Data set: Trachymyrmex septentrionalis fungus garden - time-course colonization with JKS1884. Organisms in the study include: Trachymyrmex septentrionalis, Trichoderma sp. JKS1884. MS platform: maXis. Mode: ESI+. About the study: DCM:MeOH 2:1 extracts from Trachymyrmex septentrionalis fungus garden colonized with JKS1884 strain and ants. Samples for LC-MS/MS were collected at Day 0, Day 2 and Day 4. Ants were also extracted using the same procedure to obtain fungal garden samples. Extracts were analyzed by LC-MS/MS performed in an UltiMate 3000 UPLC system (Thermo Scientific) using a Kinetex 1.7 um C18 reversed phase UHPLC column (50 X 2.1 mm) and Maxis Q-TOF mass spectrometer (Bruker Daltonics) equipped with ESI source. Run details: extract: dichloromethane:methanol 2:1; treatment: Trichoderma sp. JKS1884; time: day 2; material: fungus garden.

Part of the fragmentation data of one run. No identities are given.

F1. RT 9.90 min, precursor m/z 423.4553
99.0483|43%,
119.0904|44%,
131.0129|44%,
156.1378|42%,
206.1597|44%,
214.2543|40%,
245.1071|40%,
267.1140|40%,
309.3279|44%,
326.1657|53%,
352.3534|60%,
352.3776|54%,
370.3686|100%

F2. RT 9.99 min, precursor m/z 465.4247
128.1424|4%,
128.9310|2%,
180.1764|3%,
213.1264|2%,
228.2672|2%,
254.2877|3%,
300.3213|3%,
338.3854|4%,
356.0846|3%,
448.4678|2%,
465.4255|100%

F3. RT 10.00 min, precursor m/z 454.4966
282.3153|8%,
300.3255|100%,
301.3271|16%,
302.3380|5%,
356.3857|3%,
356.4109|3%,
452.5123|14%

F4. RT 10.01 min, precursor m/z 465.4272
138.0932|4%,
140.0804|3%,
172.1393|3%,
237.2209|3%,
300.3229|8%,
315.3620|4%,
337.3297|3%,
363.1758|3%,
383.2169|3%,
460.1581|3%,
465.4276|100%

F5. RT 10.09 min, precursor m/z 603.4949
97.1071|2%,
105.0732|2%,
207.0894|2%,
237.1640|2%,
251.1274|2%,
269.2483|2%,
291.1507|2%,
329.3107|3%,
361.2373|2%,
505.3818|2%,
529.2474|2%,
601.4756|3%,
603.4954|100%

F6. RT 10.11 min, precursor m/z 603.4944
95.0883|3%,
185.1144|3%,
207.0988|8%,
255.2407|3%,
326.3766|3%,
349.1967|4%,
533.4706|3%,
601.3232|3%,
601.4827|41%,
603.4964|100%

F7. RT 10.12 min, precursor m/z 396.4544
107.0964|3%,
109.1056|5%,
144.1787|9%,
147.1202|4%,
149.1348|4%,
159.1261|3%,
175.1533|5%,
217.1882|5%,
282.3187|9%,
284.3306|5%,
328.3541|4%,
338.3677|5%,
394.4448|4%,
396.4550|100%

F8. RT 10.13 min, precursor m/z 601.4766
137.0634|4%,
193.0817|3%,
230.1422|4%,
263.1662|3%,
307.1542|3%,
307.2605|6%,
327.3020|3%,
341.0085|3%,
349.2018|9%,
460.3435|3%,
599.5357|6%,
599.5714|4%,
599.6058|4%,
601.4810|100%

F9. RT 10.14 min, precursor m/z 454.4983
149.1407|4%,
221.1169|4%,
282.3163|7%,
283.2840|4%,
300.3238|100%,
301.3291|22%,
302.3323|4%,
318.7859|6%,
319.8094|4%,
338.3770|4%,
356.3812|8%,
407.4314|4%,
452.4804|5%,
452.5163|38%

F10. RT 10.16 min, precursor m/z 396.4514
138.1405|5%,
144.1756|5%,
147.1149|4%,
149.0575|5%,
200.2371|5%,
254.1807|4%,
282.3128|7%,
284.2905|8%,
310.3132|4%,
323.1902|4%,
338.3707|6%,
380.3081|4%,
394.3322|4%,
396.4548|100%

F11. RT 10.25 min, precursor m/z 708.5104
439.2018|20%,
440.2040|5%,
495.2643|100%,
496.2678|28%,
497.2721|5%,
551.3275|96%,
552.3303|37%,
553.3339|7%,
607.3907|79%,
608.3939|31%,
609.3984|7%,
663.4531|45%,
664.4569|21%,
665.4594|5%

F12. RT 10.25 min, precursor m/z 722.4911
439.2017|11%,
495.2646|58%,
496.2660|19%,
497.2716|3%,
551.3275|61%,
552.3300|24%,
553.3295|5%,
607.3893|44%,
608.3908|16%,
609.3984|4%,
663.4525|21%,
664.4558|9%,
685.4341|100%,
686.4369|6%
